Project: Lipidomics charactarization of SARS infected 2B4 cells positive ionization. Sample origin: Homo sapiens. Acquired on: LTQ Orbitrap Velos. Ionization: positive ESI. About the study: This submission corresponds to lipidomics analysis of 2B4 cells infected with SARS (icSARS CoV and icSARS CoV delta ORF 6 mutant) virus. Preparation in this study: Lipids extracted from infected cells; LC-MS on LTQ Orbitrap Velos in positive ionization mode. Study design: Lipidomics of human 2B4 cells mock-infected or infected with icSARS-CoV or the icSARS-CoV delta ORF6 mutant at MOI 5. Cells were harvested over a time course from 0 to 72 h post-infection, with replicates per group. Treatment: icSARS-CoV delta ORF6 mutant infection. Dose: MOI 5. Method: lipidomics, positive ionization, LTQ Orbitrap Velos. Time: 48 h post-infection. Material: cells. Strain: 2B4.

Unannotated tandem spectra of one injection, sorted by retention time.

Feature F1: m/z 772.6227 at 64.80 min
<mz_array>184.040 195.008 433.344 459.279 460.296 515.526 516.429 517.455 543.498 544.539 578.546 600.530 631.686 649.664 713.413 729.607 754.594 755.684</mz_array>
<intensity_array>100 6 5 5 5 7 4 9 9 7 5 6 24 4 8 13 11 7</intensity_array>

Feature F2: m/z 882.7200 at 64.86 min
<mz_array>183.989 283.099 286.980 313.282 535.505 536.530 537.496 561.613 583.458 597.537 600.478 601.504 611.599 622.633 623.604 625.570 627.676 637.581 699.736 741.680 795.655 797.772 822.784 823.713 824.789 847.751 864.631 865.766</mz_array>
<intensity_array>28 8 7 4 28 7 6 18 8 16 6 6 11 18 11 8 4 15 5 4 10 15 14 100 4 11 18 99</intensity_array>

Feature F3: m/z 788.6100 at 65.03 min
<mz_array>184.001 184.997 603.562 647.623 729.510 770.658</mz_array>
<intensity_array>100 5 39 7 4 5</intensity_array>

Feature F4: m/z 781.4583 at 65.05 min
<mz_array>389.401 407.399 481.462 482.472 495.486 496.481 507.513 508.498 509.493 510.487 521.470 522.499 523.495 524.616 535.500 536.517 537.506 538.549 549.533 550.531 563.616 564.542 578.565 656.692 721.531 722.574 763.787 764.669</mz_array>
<intensity_array>16 30 34 29 37 40 32 36 83 82 38 45 13 16 74 100 16 15 20 28 23 30 12 9 17 16 18 25</intensity_array>

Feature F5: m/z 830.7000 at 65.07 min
<mz_array>184.001 509.457 563.626 573.517 575.517 577.609 668.801 689.698 705.535 771.545 812.719 813.785 830.700</mz_array>
<intensity_array>100 14 9 6 4 5 6 48 5 8 7 12 17</intensity_array>

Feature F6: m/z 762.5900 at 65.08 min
<mz_array>184.011 184.991 186.013 577.556 621.625 744.524</mz_array>
<intensity_array>100 24 9 41 5 4</intensity_array>

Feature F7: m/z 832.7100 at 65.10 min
<mz_array>184.014 184.933 533.489 535.494 547.492 561.518 563.416 573.588 575.528 589.576 691.708 705.550 706.623 773.621 814.643 815.765</mz_array>
<intensity_array>73 4 28 11 46 100 5 5 27 12 7 6 15 5 4 27</intensity_array>

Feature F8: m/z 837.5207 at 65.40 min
<mz_array>340.070 445.492 463.496 508.382 537.619 563.541 564.613 565.573 566.581 577.563 583.526 652.589 777.565 778.684 819.758 820.560</mz_array>
<intensity_array>11 49 100 4 8 7 6 9 5 5 4 7 7 24 6 10</intensity_array>

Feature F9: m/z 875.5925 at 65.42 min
<mz_array>321.937 351.203 501.548 519.580 545.591 546.508 547.579 571.609 575.545 576.528 578.585 593.505 595.522 597.565 601.552 602.629 604.682 617.511 618.532 619.499 621.581 645.591 646.532 647.531 690.826 858.086 858.859</mz_array>
<intensity_array>12 9 75 100 11 20 4 6 8 9 7 11 4 5 4 8 5 11 30 13 7 10 31 16 8 8 12</intensity_array>

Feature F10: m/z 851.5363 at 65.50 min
<mz_array>184.043 311.254 339.980 477.503 523.474 549.627 550.602 551.555 552.561 563.599 564.703 565.581 568.510 577.583 578.634 579.644 580.670 593.731 594.505 595.533 597.650 605.604 623.584 791.681 792.778 816.847 833.463 834.606</mz_array>
<intensity_array>8 9 11 100 29 14 18 60 38 10 10 11 14 67 44 32 19 9 11 16 8 10 11 20 17 10 56 38</intensity_array>

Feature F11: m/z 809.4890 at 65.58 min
<mz_array>184.021 340.003 417.447 435.430 509.560 510.580 521.573 522.510 523.507 524.600 535.537 536.531 537.610 538.523 549.510 550.506 551.551 552.607 563.656 564.654 625.575 626.650 684.786 685.843 749.572 750.577 791.850 792.722</mz_array>
<intensity_array>23 9 31 69 19 11 7 10 19 17 41 42 85 59 32 36 21 17 25 13 21 11 14 8 100 76 23 20</intensity_array>

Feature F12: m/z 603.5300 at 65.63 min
<mz_array>135.082 149.134 151.136 163.166 165.174 245.259 247.246 263.204 265.190 266.189 267.278 305.174 319.241 321.337 323.344 333.159 339.265 341.264 473.329 529.585 547.554 585.568 586.591</mz_array>
<intensity_array>5 4 6 4 4 4 16 11 100 5 5 10 9 19 4 17 12 60 5 20 7 32 17</intensity_array>

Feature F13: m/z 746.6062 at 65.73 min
<mz_array>184.006 605.597 703.510 728.695</mz_array>
<intensity_array>100 75 8 4</intensity_array>

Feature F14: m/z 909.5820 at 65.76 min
<mz_array>184.073 283.019 286.990 341.304 627.533 649.516</mz_array>
<intensity_array>12 100 15 7 6 13</intensity_array>

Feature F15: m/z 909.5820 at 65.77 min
<mz_array>282.997 286.917 535.593 563.526 564.551 627.592 649.563 891.645 892.639</mz_array>
<intensity_array>18 4 27 7 10 9 100 5 28</intensity_array>

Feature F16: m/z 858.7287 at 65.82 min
<mz_array>184.046 535.504 549.538 559.501 561.637 563.549 573.538 575.635 577.579 585.532 587.558 589.588 599.554 601.549 603.584 613.593 717.737 823.789 841.792</mz_array>
<intensity_array>100 6 23 15 11 8 13 6 8 10 17 7 6 9 8 6 4 9 54</intensity_array>

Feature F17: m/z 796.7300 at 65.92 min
<mz_array>184.010 495.464 496.473 497.463 521.481 522.490 523.490 524.499 525.491 537.510 549.532 550.516 551.500 578.553 579.551 737.598 779.727</mz_array>
<intensity_array>4 20 55 50 9 32 50 20 20 5 21 75 100 18 25 5 19</intensity_array>

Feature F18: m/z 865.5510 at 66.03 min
<mz_array>339.983 473.522 491.500 806.706 847.787 848.624</mz_array>
<intensity_array>11 58 100 11 6 10</intensity_array>

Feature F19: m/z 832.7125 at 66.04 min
<mz_array>184.014 533.479 535.559 537.570 547.496 549.566 559.466 561.498 563.535 573.494 575.535 577.627 587.479 705.642 706.508 773.609 797.767 815.752 832.724</mz_array>
<intensity_array>100 10 16 4 11 7 12 32 12 7 15 13 6 6 13 5 5 21 25</intensity_array>

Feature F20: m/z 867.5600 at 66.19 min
<mz_array>339.964 340.960 341.984 473.521 474.531 475.535 491.531 492.552 493.544 782.606 807.756 808.698 849.320 850.476</mz_array>
<intensity_array>12 5 8 50 31 57 78 48 100 18 7 18 10 27</intensity_array>

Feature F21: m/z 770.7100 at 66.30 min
<mz_array>184.003 495.453 496.461 497.446 523.503 524.512 525.512 552.517 553.538 629.573 711.546</mz_array>
<intensity_array>7 18 55 56 23 83 100 12 18 5 5</intensity_array>

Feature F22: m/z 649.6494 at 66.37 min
<mz_array>141.167 155.080 169.108 183.105 184.070 211.145 225.254 239.198 249.301 253.219 257.204 265.286 267.324 281.271 295.259 297.249 309.268 311.295 337.415 339.273 363.335 375.397 393.395 593.542 619.633 630.839 631.685 632.642</mz_array>
<intensity_array>20 26 39 32 9 32 31 49 5 35 11 7 25 13 8 50 6 7 56 17 5 76 100 12 8 12 63 30</intensity_array>

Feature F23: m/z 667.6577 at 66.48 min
<mz_array>244.176 282.336 283.317 284.213 289.137 309.340 310.360 311.365 313.327 327.306 341.682 383.298 385.399 411.363 424.366 439.439 513.570 543.589 544.633 547.279 579.566 611.549 631.548 632.717 639.485 649.681 650.616 659.112</mz_array>
<intensity_array>5 7 65 48 5 44 35 31 6 7 12 12 5 7 7 5 5 27 10 12 9 28 6 5 8 100 21 29</intensity_array>

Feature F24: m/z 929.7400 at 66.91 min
<mz_array>351.275 352.235 578.578 579.659 597.504 599.599 600.556 601.555 623.486 625.601 645.540 646.525 647.518 649.643 671.471 672.546 673.555 674.611 675.658 911.696 912.798</mz_array>
<intensity_array>7 6 5 4 20 16 46 38 5 19 17 44 100 7 10 54 62 4 21 6 4</intensity_array>

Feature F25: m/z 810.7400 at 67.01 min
<mz_array>183.989 509.590 510.487 511.492 522.484 523.495 524.503 525.508 535.498 536.494 537.487 538.503 539.503 549.506 550.498 551.518 552.518 553.506 563.534 564.531 565.519 625.574 627.555 630.692 751.496 752.570 793.739 810.744</mz_array>
<intensity_array>7 10 16 17 6 28 33 39 12 46 100 33 30 6 21 52 10 12 9 35 60 4 5 8 28 7 18 5</intensity_array>

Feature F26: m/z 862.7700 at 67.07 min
<mz_array>549.562 550.514 551.585 561.575 562.546 563.539 564.549 565.565 575.543 576.539 577.574 578.561 579.593 587.529 588.557 589.583 590.558 591.570 602.564 603.609 604.611 605.582 606.560 607.673 617.667 827.882 844.788 845.827</mz_array>
<intensity_array>5 7 7 15 41 74 35 34 19 40 59 12 12 8 30 44 29 50 10 23 13 18 6 7 6 11 8 100</intensity_array>

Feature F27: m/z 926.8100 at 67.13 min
<mz_array>577.562 578.558 579.548 603.591 604.571 605.560 625.538 626.571 627.537 652.571 653.575 891.768 909.818</mz_array>
<intensity_array>7 18 17 5 15 16 5 18 19 13 18 5 100</intensity_array>

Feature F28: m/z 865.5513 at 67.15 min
<mz_array>339.934 473.518 491.524 509.210 583.571 585.569 597.606 599.552 609.548 611.604 806.722 847.708 848.675</mz_array>
<intensity_array>10 59 100 9 19 14 12 5 18 11 14 12 13</intensity_array>

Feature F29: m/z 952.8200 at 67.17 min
<mz_array>603.598 604.595 605.589 651.607 652.599 653.598 917.851 935.859</mz_array>
<intensity_array>8 22 21 8 31 38 5 100</intensity_array>

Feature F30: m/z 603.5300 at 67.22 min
<mz_array>135.029 149.114 247.211 265.233 321.276 339.283 341.321 529.554</mz_array>
<intensity_array>6 5 20 100 22 20 5 15</intensity_array>

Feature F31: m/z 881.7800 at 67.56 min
<mz_array>313.224 535.540 536.520 551.538 576.544 577.552 597.526 598.538 599.538 600.529 601.544 604.681 610.592 621.525 623.562 624.549 625.548 626.561 627.569 822.717 863.803 864.806</mz_array>
<intensity_array>8 19 29 16 9 8 41 100 45 13 6 4 6 5 9 21 44 40 20 7 7 28</intensity_array>

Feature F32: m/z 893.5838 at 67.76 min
<mz_array>340.042 501.589 519.582 876.583</mz_array>
<intensity_array>11 74 100 7</intensity_array>

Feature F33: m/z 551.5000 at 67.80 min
<mz_array>123.077 125.086 137.082 151.095 165.129 211.186 221.190 237.223 238.247 239.212 240.240 265.238 266.268 267.232 313.281 314.278 495.268</mz_array>
<intensity_array>12 4 11 7 4 8 11 8 7 100 6 5 7 6 5 5 9</intensity_array>

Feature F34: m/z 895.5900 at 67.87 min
<mz_array>339.988 342.030 501.551 502.563 503.540 519.560 520.564 521.555 549.605 590.549 611.533 612.631 613.613 625.582 626.642 627.620 639.477 810.699 835.732 877.733 878.634</mz_array>
<intensity_array>9 6 56 38 71 73 54 100 4 5 16 35 20 7 15 6 7 5 6 11 20</intensity_array>

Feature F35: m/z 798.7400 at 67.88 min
<mz_array>496.473 497.461 523.530 524.522 525.480 526.120 551.546 552.533 553.510</mz_array>
<intensity_array>4 4 30 99 100 5 16 60 74</intensity_array>

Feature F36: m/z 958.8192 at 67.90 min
<mz_array>286.989 604.649 611.566 613.624 625.637 626.643 630.750 650.699 652.743 654.519 674.880 675.694 676.558 699.685 700.651 701.664 702.680 704.730 822.816 827.901 899.712 923.914 941.021 941.830</mz_array>
<intensity_array>6 5 67 9 11 24 7 5 8 6 6 20 65 10 6 17 4 7 4 5 6 7 12 100</intensity_array>

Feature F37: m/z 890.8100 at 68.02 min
<mz_array>576.558 577.550 589.585 590.581 591.578 603.576 604.584 605.599 618.592 619.617 873.847</mz_array>
<intensity_array>7 7 26 88 100 13 44 51 6 9 45</intensity_array>

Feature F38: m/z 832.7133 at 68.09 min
<mz_array>184.028 533.533 535.505 547.615 550.643 561.561 575.652 576.631 705.634 706.581 773.462 814.817 815.801</mz_array>
<intensity_array>100 5 5 6 5 28 14 10 6 23 7 5 13</intensity_array>

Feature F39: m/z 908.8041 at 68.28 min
<mz_array>282.964 286.943 311.247 561.611 579.773 580.707 595.198 600.640 602.698 604.611 607.554 611.654 623.458 624.564 625.521 626.558 628.689 647.645 648.599 649.544 650.602 651.571 652.642 834.358 849.665 890.491 891.741 908.795</mz_array>
<intensity_array>5 8 3 7 8 11 2 3 3 3 4 2 7 8 11 16 3 3 13 14 8 10 14 3 7 15 28 100</intensity_array>

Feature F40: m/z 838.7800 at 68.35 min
<mz_array>524.526 525.532 536.527 537.545 538.549 539.551 549.549 550.542 551.546 552.554 553.538 563.559 564.568 565.560 566.547 567.580 577.568 578.561 579.567 591.585 592.590 593.572 653.576 820.806 821.810</mz_array>
<intensity_array>9 7 4 22 50 45 5 16 26 32 31 28 93 100 7 6 10 35 42 5 18 22 5 5 18</intensity_array>

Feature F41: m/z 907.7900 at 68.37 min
<mz_array>95.086 140.984 159.013 184.074 190.920 260.764 269.185 283.019 286.988 291.976 293.230 311.237 313.269 316.889 373.452 434.405 458.024 478.794 508.615 579.532 603.535 625.404 625.516 651.522 681.669 691.043 803.858 833.206</mz_array>
<intensity_array>20 9 8 55 9 11 12 51 36 10 20 93 15 9 9 9 10 11 10 18 71 10 100 20 10 11 11 21</intensity_array>

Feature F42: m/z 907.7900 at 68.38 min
<mz_array>311.214 579.637 603.571 623.579 624.571 625.559 647.572 649.574 650.562 651.561 889.958 890.804</mz_array>
<intensity_array>11 31 9 16 7 100 11 8 24 22 7 6</intensity_array>

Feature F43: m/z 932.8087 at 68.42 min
<mz_array>286.924 355.289 578.526 599.593 600.529 601.543 602.594 603.530 604.622 625.599 626.566 627.610 628.587 647.546 648.524 649.557 650.546 651.552 652.595 653.611 654.650 675.610 676.558 677.605 678.631 915.115 915.789</mz_array>
<intensity_array>16 6 8 33 59 6 6 9 6 4 8 5 11 16 25 67 98 5 4 4 6 39 100 6 7 4 8</intensity_array>

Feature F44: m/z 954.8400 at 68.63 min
<mz_array>605.622 606.595 607.607 627.571 652.608 653.591 654.607 655.618 681.689 919.964 937.878</mz_array>
<intensity_array>7 21 22 5 14 21 16 18 4 5 100</intensity_array>

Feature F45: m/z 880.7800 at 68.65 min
<mz_array>240.226 577.579 578.578 579.591 580.580 581.578 595.552 599.556 603.601 605.638 606.598 607.599 623.562 625.577 863.869</mz_array>
<intensity_array>5 12 9 25 29 20 10 86 5 8 13 11 100 41 15</intensity_array>

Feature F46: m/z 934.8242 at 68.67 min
<mz_array>283.052 287.103 311.274 587.664 589.596 598.554 604.697 623.595 624.587 625.622 626.603 629.699 635.715 648.676 649.569 650.583 651.625 652.609 653.608 654.648 663.691 673.623 674.601 677.658 875.718 916.926 917.944</mz_array>
<intensity_array>7 5 12 5 100 5 6 7 13 13 17 12 18 7 23 16 49 61 5 8 8 5 18 6 4 14 100</intensity_array>

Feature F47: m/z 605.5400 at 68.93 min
<mz_array>135.047 149.084 151.068 163.066 165.100 247.191 248.207 249.197 265.203 266.213 267.227 293.250 321.258 322.243 323.265 339.280 340.284 341.274 530.516 531.535 548.543</mz_array>
<intensity_array>11 8 6 5 6 25 17 5 100 75 23 10 20 19 6 11 14 9 19 14 6</intensity_array>

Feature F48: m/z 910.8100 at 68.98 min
<mz_array>282.976 287.219 313.233 314.257 341.381 369.281 563.597 564.699 565.573 579.695 580.548 582.331 605.651 606.626 611.699 625.636 626.559 627.653 628.675 629.691 649.625 650.636 651.588 652.671 653.677 654.594 892.677 893.785</mz_array>
<intensity_array>23 7 22 7 5 6 8 27 30 25 29 10 7 5 4 17 51 39 34 5 13 100 11 8 18 24 37 44</intensity_array>

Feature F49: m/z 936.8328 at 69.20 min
<mz_array>589.654 590.664 591.682 606.697 625.728 630.695 637.650 651.756 652.799 653.668 654.637 676.502 918.901 919.891</mz_array>
<intensity_array>25 6 6 6 4 4 13 10 8 9 8 6 11 100</intensity_array>

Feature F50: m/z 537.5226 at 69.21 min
<mz_array>113.104 123.070 127.096 137.106 141.110 151.137 155.098 165.192 169.211 183.170 225.165 239.154 253.312 257.285 263.251 267.295 281.156 282.004 283.238 297.298 309.380 504.099 505.135 518.605 519.986 521.079 521.968 528.852</mz_array>
<intensity_array>9 7 12 7 19 6 15 4 11 11 46 18 5 8 27 4 93 19 4 26 7 28 9 8 100 31 5 5</intensity_array>

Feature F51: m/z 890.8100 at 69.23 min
<mz_array>563.554 577.565 591.569 603.566 617.574 873.838</mz_array>
<intensity_array>7 25 100 36 19 17</intensity_array>
